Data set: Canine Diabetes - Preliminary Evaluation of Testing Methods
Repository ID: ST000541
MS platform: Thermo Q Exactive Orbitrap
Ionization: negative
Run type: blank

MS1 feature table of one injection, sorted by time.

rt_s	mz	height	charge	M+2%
970	108.0567	3.9e4	-	-
970	146.0723	3.7e4	-	-
970	170.0473	3.3e4	-	-
970	112.0517	3.0e4	-	-
970	284.8415	3.6e4	-	-
970	80.0249	4.5e4	-	-
970	98.0357	3.0e4	-	-
970	151.0143	2.4e4	-	-
971	90.0093	1.5e5	-	-
971	950.5165	3.1e4	-	-
972	127.0514	4.6e4	-	-
972	137.0354	3.2e4	-	-
972	108.0396	2.8e4	-	-
972	82.0294	4.0e4	-	-
972	210.0784	4.8e4	-	-
972	188.0577	3.7e4	-	-
972	183.0674	3.5e4	-	-
972	207.9346	3.8e4	-	-
973	110.0441	2.5e4	-	-
973	90.0094	1.4e5	-	-
973	95.0249	6.7e4	-	-
973	97.0406	4.7e4	-	-
973	204.9347	2.6e4	-	-
973	330.8993	2.7e4	-	-
973	293.1764	2.8e4	-	-
974	117.0607	8.0e4	-	-
974	877.5803	4.8e4	-	-
974	792.5316	3.4e4	-	-
974	354.8284	2.8e4	-	-
974	116.7951	6.0e4	-	-
975	135.0677	4.6e4	-	-
975	146.0724	4.4e4	-	-
975	204.0889	3.8e4	-	-
975	188.0578	3.6e4	-	-
975	213.0894	3.6e4	-	-
975	212.0941	3.4e4	-	-
975	174.0784	3.4e4	-	-
975	152.0464	3.3e4	-	-
975	199.0737	3.2e4	-	-
975	121.0600	2.8e4	-	-
975	533.1814	6.3e4	-	-
975	137.9668	3.4e4	-	-
975	177.0781	6.0e4	-	-
975	196.0628	4.6e4	-	-
975	167.0365	3.5e4	-	-
975	166.0621	2.8e4	-	-
975	178.0621	2.7e4	-	-
976	189.0780	4.6e4	-	-
976	108.0567	3.6e4	-	-
976	876.5770	8.2e4	-	-
977	80.0249	4.1e4	-	-
977	124.0277	2.7e4	-	-
977	605.4055	1.3e5	1	-
977	200.0940	3.7e4	-	-
977	169.0520	5.9e4	-	-
977	135.0201	2.7e4	-	-
977	196.0722	2.7e4	-	-
977	182.0473	4.9e4	-	-
977	108.0397	4.5e4	-	-
977	237.0892	3.6e4	-	-
977	134.0473	2.6e4	-	-
977	117.0609	6.2e4	-	-
977	412.1923	3.0e4	-	-
977	499.1824	2.6e4	-	-
978	433.1901	4.8e4	-	-
978	118.0045	2.6e4	-	-
978	156.0313	2.5e4	-	-
978	384.1918	4.4e4	-	-
979	108.0202	1.6e5	-	-
979	186.0783	1.6e5	-	-
979	125.8999	1.4e5	-	-
979	104.0252	1.3e5	-	-
979	191.0573	9.5e4	-	-
979	113.0355	5.0e4	-	-
979	190.0734	4.8e4	-	-
979	137.0469	4.0e4	-	-
979	185.0830	3.9e4	-	-
979	223.0738	3.6e4	-	-
979	135.0566	3.4e4	-	-
979	201.0782	3.3e4	-	-
979	123.0199	2.9e4	-	-
979	204.0889	2.8e4	-	-
979	148.0628	2.8e4	-	-
979	133.0601	2.6e4	-	-
979	146.0723	4.7e4	-	-
979	183.0674	4.4e4	-	-
979	147.0311	4.3e4	-	-
979	96.0564	3.8e4	-	-
979	165.0780	3.5e4	-	-
979	117.0458	2.5e4	-	-
979	383.1894	1.4e5	-	-
979	116.8934	1.3e5	-	-
979	351.2514	3.1e4	-	-
979	283.2640	8.5e4	-	-
979	95.0248	7.2e4	-	-
979	80.0249	4.9e4	-	-
979	84.0280	3.0e4	-	-
979	151.0624	2.4e4	-	-
980	107.0250	1.5e5	-	-
980	431.1945	1.2e5	1	-
